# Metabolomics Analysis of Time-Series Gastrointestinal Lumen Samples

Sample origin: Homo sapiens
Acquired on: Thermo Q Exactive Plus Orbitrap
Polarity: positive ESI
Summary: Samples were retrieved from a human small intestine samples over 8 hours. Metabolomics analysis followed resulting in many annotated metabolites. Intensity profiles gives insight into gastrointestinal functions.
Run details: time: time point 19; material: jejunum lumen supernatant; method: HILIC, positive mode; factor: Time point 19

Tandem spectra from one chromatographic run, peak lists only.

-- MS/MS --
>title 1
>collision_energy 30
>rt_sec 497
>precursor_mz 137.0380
# Product m/z	Abund
137.0378	100
92.9178	50
74.1052	45

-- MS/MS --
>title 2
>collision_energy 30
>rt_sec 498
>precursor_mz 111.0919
# Product m/z	Abund
111.0920	100
70.0654	22

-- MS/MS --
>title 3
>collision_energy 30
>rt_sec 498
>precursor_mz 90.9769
# Product m/z	Abund
75.7848	100
60.7892	100

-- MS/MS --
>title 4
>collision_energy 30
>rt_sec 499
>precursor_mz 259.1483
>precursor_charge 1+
# Product m/z	Abund
195.5035	100
115.7857	93
63.7939	89
240.1903	87
86.1631	86

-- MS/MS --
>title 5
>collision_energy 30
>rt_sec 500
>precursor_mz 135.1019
# Product m/z	Abund
93.0740	100
70.2127	54
65.7026	43
101.8509	42

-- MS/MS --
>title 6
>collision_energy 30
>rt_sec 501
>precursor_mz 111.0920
# Product m/z	Abund
111.0920	100
70.0654	22

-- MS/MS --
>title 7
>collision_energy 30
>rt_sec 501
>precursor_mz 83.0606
# Product m/z	Abund
83.0606	100
56.0500	5

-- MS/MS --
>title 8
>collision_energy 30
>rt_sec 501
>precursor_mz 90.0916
# Product m/z	Abund
76.7841	100

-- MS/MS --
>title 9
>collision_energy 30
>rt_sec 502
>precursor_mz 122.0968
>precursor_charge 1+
# Product m/z	Abund
122.0968	100
79.0547	1

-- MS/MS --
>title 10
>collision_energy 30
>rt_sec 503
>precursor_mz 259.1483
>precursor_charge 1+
# Product m/z	Abund
211.0004	100
180.3510	84
95.3004	84
201.7673	83
52.2586	81
157.4594	81
172.3752	81
90.6768	81
53.4821	76
57.9918	72

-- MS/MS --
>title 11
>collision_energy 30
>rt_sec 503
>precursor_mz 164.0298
# Product m/z	Abund
120.0036	100
164.0297	62
62.9821	54

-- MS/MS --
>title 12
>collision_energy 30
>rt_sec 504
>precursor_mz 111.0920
# Product m/z	Abund
111.0920	100
70.0654	22

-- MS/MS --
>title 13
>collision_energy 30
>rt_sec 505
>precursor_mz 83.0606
# Product m/z	Abund
83.0606	100
56.0500	3

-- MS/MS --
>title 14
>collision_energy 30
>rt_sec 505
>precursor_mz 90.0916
# Product m/z	Abund
90.0916	100
72.0811	90

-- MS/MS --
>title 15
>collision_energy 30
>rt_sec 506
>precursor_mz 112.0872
# Product m/z	Abund
95.0607	100
112.0873	33
71.0688	11
83.0605	7
70.0653	7

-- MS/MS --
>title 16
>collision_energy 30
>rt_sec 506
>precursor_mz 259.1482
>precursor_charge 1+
# Product m/z	Abund
201.5046	100
109.2406	68
75.9735	66
53.1440	65
203.7258	64
50.6343	61
54.5342	59
54.5192	58

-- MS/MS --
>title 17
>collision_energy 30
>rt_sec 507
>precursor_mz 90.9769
# Product m/z	Abund
69.5054	100
81.6403	92
75.8288	89

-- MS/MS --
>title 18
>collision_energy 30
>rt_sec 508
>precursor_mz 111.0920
# Product m/z	Abund
111.0920	100
70.0654	21

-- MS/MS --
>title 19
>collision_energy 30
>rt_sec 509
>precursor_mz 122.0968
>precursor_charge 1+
# Product m/z	Abund
122.0968	100
79.0544	1

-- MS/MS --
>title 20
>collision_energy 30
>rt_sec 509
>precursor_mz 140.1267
# Product m/z	Abund
140.1270	100
99.1000	14
116.9720	9
112.0954	5

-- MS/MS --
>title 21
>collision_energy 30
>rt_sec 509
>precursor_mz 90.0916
# Product m/z	Abund
75.8501	100

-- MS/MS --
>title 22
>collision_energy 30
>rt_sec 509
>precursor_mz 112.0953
# Product m/z	Abund
112.0954	100
95.0605	27
71.0688	13
70.0654	6
67.0051	2

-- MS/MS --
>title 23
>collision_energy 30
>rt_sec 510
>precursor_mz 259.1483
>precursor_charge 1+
# Product m/z	Abund
74.2523	100
144.2325	96
84.4478	92
178.1931	92
237.7192	89

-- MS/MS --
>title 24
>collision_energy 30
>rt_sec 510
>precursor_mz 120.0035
# Product m/z	Abund
120.0034	100
56.8499	47
93.7049	46
53.7277	44

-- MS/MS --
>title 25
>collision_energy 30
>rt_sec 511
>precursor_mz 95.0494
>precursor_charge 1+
# Product m/z	Abund
95.0494	100
67.0545	7

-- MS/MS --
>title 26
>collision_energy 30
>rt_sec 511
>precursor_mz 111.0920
# Product m/z	Abund
111.0920	100
70.0654	21

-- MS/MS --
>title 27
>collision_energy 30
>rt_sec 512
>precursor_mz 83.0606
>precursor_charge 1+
# Product m/z	Abund
83.0606	100
56.0499	2

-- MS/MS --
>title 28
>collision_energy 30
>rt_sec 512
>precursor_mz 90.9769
# Product m/z	Abund
79.7151	100

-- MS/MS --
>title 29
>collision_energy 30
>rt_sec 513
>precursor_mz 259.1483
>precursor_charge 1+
# Product m/z	Abund
201.9542	100
175.3231	98
216.6465	71
65.7810	71
77.6226	67
64.7014	67

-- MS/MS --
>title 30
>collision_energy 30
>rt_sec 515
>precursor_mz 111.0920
# Product m/z	Abund
111.0920	100
70.0654	22
